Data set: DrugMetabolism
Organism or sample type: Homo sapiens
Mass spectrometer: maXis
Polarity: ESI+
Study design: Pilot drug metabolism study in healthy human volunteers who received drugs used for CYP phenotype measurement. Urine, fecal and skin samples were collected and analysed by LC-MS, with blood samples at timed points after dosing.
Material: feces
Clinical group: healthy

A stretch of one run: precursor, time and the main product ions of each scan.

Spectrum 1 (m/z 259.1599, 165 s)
>25%: 225.1318
5-25%: 83.0840	95.0794	110.0713	126.0867	134.0908	136.0904	150.0872	153.0826	161.1267	162.0984	163.0975	164.0940	165.0924	168.0990	171.0740	180.1132	197.0802	207.1342	209.1049	213.1323	216.9811	217.9320	226.1322	236.9862	243.1672	250.1538	259.1603
<5%: 212.1265	223.1647	235.9954

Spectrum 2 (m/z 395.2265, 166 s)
>25%: 89.0557	133.0842	144.0699	166.0868	188.1040	210.1174	272.1269
5-25%: 105.0688	131.0687	149.0957	155.0971	177.1156	179.1247	180.1010	184.0577	197.1195	205.0986	212.1007	221.1349	251.1360	253.1262	260.0212	299.0997	318.1686	325.1247	329.1637	358.2245	360.0059	375.2476	379.2161	393.1929	393.2656

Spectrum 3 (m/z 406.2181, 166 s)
>25%: 406.2161
5-25%: 89.0576	166.0911	188.1074	272.1525	403.7154	404.2007
<5%: 86.0942	121.0271	125.0723	127.0341	131.0466	155.0753	175.1006	176.1163	210.1119	218.0860	221.1354	236.1498	245.0746	263.0801	292.0577	302.1455	306.1808	308.0542	313.1600	324.1433	331.1646	343.2055	346.1614	373.2318	375.1252	379.1758	381.1065	403.2278	404.6991

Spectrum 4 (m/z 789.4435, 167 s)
>25%: 789.4473
5-25%: 188.1129	361.8822	506.5626	599.2686	787.2865
<5%: 125.0551	227.1474	234.0914	255.1629	274.0855	305.1856	325.1985	332.0799	352.2265	396.2353	415.1654	437.1984	508.2575	540.6749	545.7288	603.1925	609.2022	625.1909	629.3841	699.8194	728.2580	750.5383	770.8013	771.3046	783.8873	785.4767	786.3618	786.7039	787.3531	787.4131

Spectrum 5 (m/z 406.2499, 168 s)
>25%: 89.0545	133.0829	177.1121
5-25%: 80.0522	90.0602	102.0603	107.0675	120.0700	124.0765	134.0819	145.0834	146.0894	149.0629	155.0994	168.1051	175.1143	179.0007	180.0971	188.0956	199.1223	211.0926	221.1364	227.1112	243.1575	267.1899	278.0993	289.2126	329.1725	339.1118	370.1793	372.6782	389.1964	396.1956	399.1959	404.1909	404.2326

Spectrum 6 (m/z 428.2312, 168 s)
>25%: 428.2301
5-25%: 180.0986	425.7235
<5%: 120.0745	121.0750	124.0734	133.0839	177.1016	187.0180	188.1025	232.1261	241.0104	245.0657	254.1451	267.1783	269.1902	280.1103	285.7482	305.1830	308.0984	311.0886	318.0950	319.1687	323.1440	336.0277	345.1957	350.1468	365.6742	394.1532	397.6743	408.2159	413.7189	417.2094	426.1802	426.2150	426.7166

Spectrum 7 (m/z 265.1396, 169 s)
>25%: 265.1404
5-25%: 249.1481
<5%: 145.0956	162.0875	163.0752	169.0860	177.1291	187.0508	203.0480	207.1426	209.1180	211.0583	214.0963	222.0855	231.1359	234.1134	237.1865	241.0849	241.8948	246.1079	249.1174	255.0724	257.7154	261.0757	263.1206

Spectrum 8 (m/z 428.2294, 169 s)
>25%: 89.0545	133.0822	155.0955	177.1091	428.2291
5-25%: 80.0502	89.0360	90.0617	111.0681	124.0792	134.0871	146.0896	168.1004	180.0951	199.1217	218.0847	219.1254	221.1346	241.0640	243.1508	265.1690	269.1474	301.1168	302.1275	303.1741	305.8216	309.2161	319.8094	321.1266	325.1612	393.2227	406.2585	425.2541	426.1528	426.2483	426.2958

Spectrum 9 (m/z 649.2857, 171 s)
>25%: 337.1056	464.2171	631.2778	647.2303	649.2875
5-25%: 95.0458	150.0908	166.0811	180.0988	299.1399	307.1608	325.1186	338.1084	339.1282	351.1237	361.1627	465.2185	466.2098	490.2014	508.2075	605.3026	632.2823
<5%: 173.0922	298.1258	311.1370	326.1104	463.1885	472.2452	478.2003	491.1964	606.2972	607.0383	628.7344	632.2326	633.2800

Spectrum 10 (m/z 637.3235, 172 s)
>25%: 344.1721	637.3218
5-25%: 343.1643	345.1790	469.2583	470.2627	512.2444	635.3157
<5%: 81.0266	117.0627	130.0824	169.0504	180.1007	221.1174	305.1882	311.0827	321.1396	321.1885	337.1094	343.1253	415.1858	432.1515	443.1765	465.2061	468.2457	473.0576	486.8925	506.0490	513.2338	584.2007	590.1161	601.6967	620.3054	633.8323	634.2598	634.2980

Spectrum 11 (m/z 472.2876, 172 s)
>25%: 89.0560	133.0816	155.0983	177.1078	199.1250	221.1371
5-25%: 83.0808	124.0770	131.0652	146.0907	168.1028	180.1080	209.0826	210.1138	213.1149	215.1320	219.1248	243.1506	244.1495	251.1412	265.1646	309.1929	345.1775	360.4112	379.1461	403.1400	423.2741	435.1150	453.2151	454.2556	459.0184	462.2124	466.1523	469.2433	470.1696	470.2687

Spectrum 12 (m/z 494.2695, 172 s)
>25%: 494.2711
5-25%: 133.0810	491.2583	491.7611
<5%: 89.0556	91.0483	144.0713	151.0414	166.0876	177.0787	177.1124	181.0925	188.1002	210.1139	232.1262	254.1412	271.1161	317.0567	328.1643	365.1722	380.1360	413.1961	416.1533	417.2030	431.2392	460.3249	460.7312	469.1796	471.9017	478.2471	483.1647	483.2743	487.3224	491.7970	492.2005	492.7572

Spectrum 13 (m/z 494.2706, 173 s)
>25%: 494.2708
5-25%: 133.0831	177.1096	483.2820	483.7745
<5%: 89.0548	111.0671	124.0808	142.0966	166.0885	181.0405	181.1058	185.0807	188.0975	194.1143	199.1214	205.0701	206.0905	217.0993	221.1357	236.1241	244.1551	279.1472	283.1535	324.1485	349.1344	364.1383	406.1765	448.8908	475.3783	479.0492	491.2173	491.2579	491.2922	492.1657	492.2551

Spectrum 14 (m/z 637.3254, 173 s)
>25%: 343.1662	344.1754	345.1774	514.2555	637.3204
5-25%: 89.0513	141.0491	180.0962	237.1472	307.1491	308.1725	320.1158	325.2007	337.1956	338.1151	343.2121	365.1402	367.1368	367.2080	385.1206	404.1198	435.1585	437.1776	469.2495	509.2422	510.2166	512.2328	515.2544	567.3334	573.2255	586.1795	613.4062	619.2312	634.1921	635.2219	635.3057

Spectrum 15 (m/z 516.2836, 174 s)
>25%: 516.2825
5-25%: 149.0646	505.2859	513.2679	513.7744	514.2934
<5%: 109.1011	127.0833	161.1320	177.1098	180.1001	210.1156	211.1035	226.0811	233.0758	249.0733	251.1835	269.0134	277.1520	303.0075	304.1055	307.1497	343.1166	390.2006	391.2188	393.2226	401.1290	412.6801	423.2047	426.1559	446.2107	479.3223	496.2526	506.7893	514.1992	514.2512

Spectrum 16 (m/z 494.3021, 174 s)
>25%: 89.0549	133.0833	155.0964	267.0565	283.0853	285.0655	301.0962	303.0270	311.0813	459.1332
5-25%: 102.0635	126.0858	146.0911	159.0887	160.9868	168.1076	177.1096	180.1055	189.0860	199.1193	206.0799	219.0740	221.1366	230.0665	249.0559	285.0156	286.0688	303.0794	305.0238	387.1459	460.1255	460.1526	477.5702	491.2586	491.7645	492.1600

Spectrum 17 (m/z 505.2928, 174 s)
>25%: 295.0468	313.0577	459.1294
5-25%: 89.0564	133.0841	149.0545	160.9868	166.0901	177.1074	178.9972	180.0988	197.0092	210.1180	215.0218	249.0445	262.0289	267.0508	285.0643	296.0515	299.0599	303.1760	407.6947	489.1833	490.2730
<5%: 124.0789	144.0806	151.0646	219.1229	316.0389	336.0795	357.1830	363.1758	368.1273	393.2127	467.2626	502.3105

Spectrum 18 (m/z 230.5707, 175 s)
>25%: 105.0294	149.0576	178.9993	197.0111	215.0219
5-25%: 106.0328	145.0151	150.0595	160.9887	163.0259	181.0359	207.0512	225.0644
<5%: 212.1010

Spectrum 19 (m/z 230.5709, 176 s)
>25%: 105.0294
5-25%: 106.0339	145.0148	149.0562	150.0609	160.9903	163.0249	178.9984	197.0111	207.0525	215.0219	225.0617
<5%: 181.0414

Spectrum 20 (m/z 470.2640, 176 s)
>25%: 470.2644
5-25%: 345.1804	468.3104
<5%: 125.0920	149.0600	156.0780	157.0792	178.0829	180.0991	207.1117	227.1514	233.0823	248.0910	261.1079	262.1075	263.1256	264.1279	271.1447	282.1001	285.1638	286.1526	301.1214	305.1867	337.1742	344.1790	346.1250	346.1828	357.1524	365.1453	366.6982	402.2121	405.1818	467.2339	467.2670	468.2086	468.2546

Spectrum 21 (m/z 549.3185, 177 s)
>25%: 337.1041
5-25%: 233.0784	338.1069
<5%: 133.0879	188.0981	339.1091

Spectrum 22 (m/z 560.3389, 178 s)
>25%: 89.0549	133.0813	166.0914	177.1094	180.0981	265.1579	337.1037	557.2984
5-25%: 116.0616	155.0981	170.0523	184.0836	188.1045	199.1212	205.0830	233.0770	235.0822	244.1543	250.1020	251.1637	264.1910	265.1798	293.1390	308.1995	316.0954	327.2035	338.1137	339.0718	339.0971	351.1722	367.2050	389.1837	415.1654	418.1499	546.3635	558.3029

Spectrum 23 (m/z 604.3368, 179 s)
>25%: 133.0824	604.3395
5-25%: 89.0557	177.1108	199.1217	210.1123	221.1363	243.1491	305.1946	331.1239	365.1367	485.2148	502.1767	593.8587	601.1715	601.2562	602.3322
<5%: 124.0808	155.1014	254.1231	283.2111	307.1204	313.1199	316.1206	320.1780	407.1265	429.2381	446.4980	482.1788	560.5239	583.2146	585.3196	586.2330	593.3433	601.1272	602.2101

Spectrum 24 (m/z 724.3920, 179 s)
>25%: 724.3942
5-25%: 121.0601	133.0596	145.0970	163.0868	188.0917	195.1054	232.1317	286.0781	287.1136	303.1925	315.1765	323.1813	348.2289	349.2126	401.1789	425.3691	429.0328	446.2296	466.7361	474.2195	481.1952	485.1712	516.2770	523.3092	594.2005	599.3052	600.3105	601.3434	603.1690	686.2036	703.3393	706.3389	709.3823	721.7602	722.3982

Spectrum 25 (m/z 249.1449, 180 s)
>25%: 249.1456
5-25%: 98.9698	105.0275	135.0673	154.1257	175.0485	209.0621	227.0924	240.0987
<5%: 95.0823	121.9851	177.9736	188.1072	241.0710

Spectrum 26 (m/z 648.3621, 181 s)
>25%: 337.1043	648.3613
5-25%: 87.0366	89.0547	111.0670	120.0803	124.0764	133.0825	134.0852	155.0946	156.0963	177.1087	180.1000	188.1063	206.0774	265.1622	266.1725	305.1815	327.2060	335.1952	337.1530	338.1136	377.1688	377.1921	386.1364	415.1716	431.2054	494.2189	502.2610	507.3071	585.2338	627.3328	628.3497	645.3535	645.8915	646.3295

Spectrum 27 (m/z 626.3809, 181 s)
>25%: 468.2508	593.3339	623.0312	624.0303
5-25%: 180.1029	343.1673	344.1717	469.2543	541.0070	594.3431	622.0254	623.3316	623.3481
<5%: 199.1243	301.1519	467.2395	595.3427	624.0807

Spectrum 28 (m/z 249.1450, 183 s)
>25%: 249.1438
5-25%: 170.0470	233.0920
<5%: 105.0634	109.0648	130.1193	153.0922	164.9837	179.0489	181.0096	189.0140	203.1071	206.1618	215.0166	226.1068	231.0127	238.0848

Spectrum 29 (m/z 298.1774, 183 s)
>25%: 83.0815	126.0871	298.1761
5-25%: 125.0756	127.0906	166.0843	213.1347	285.1623	288.1653
<5%: 180.0976	211.1210	268.1596	281.1531

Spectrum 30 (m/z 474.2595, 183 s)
>25%: 180.1004	474.2637
5-25%: 168.0980	181.1013	293.1874	305.1862	326.1609	396.6862	472.2469
<5%: 126.0879	133.0872	149.0542	249.1459	273.1609	325.1798	454.2336
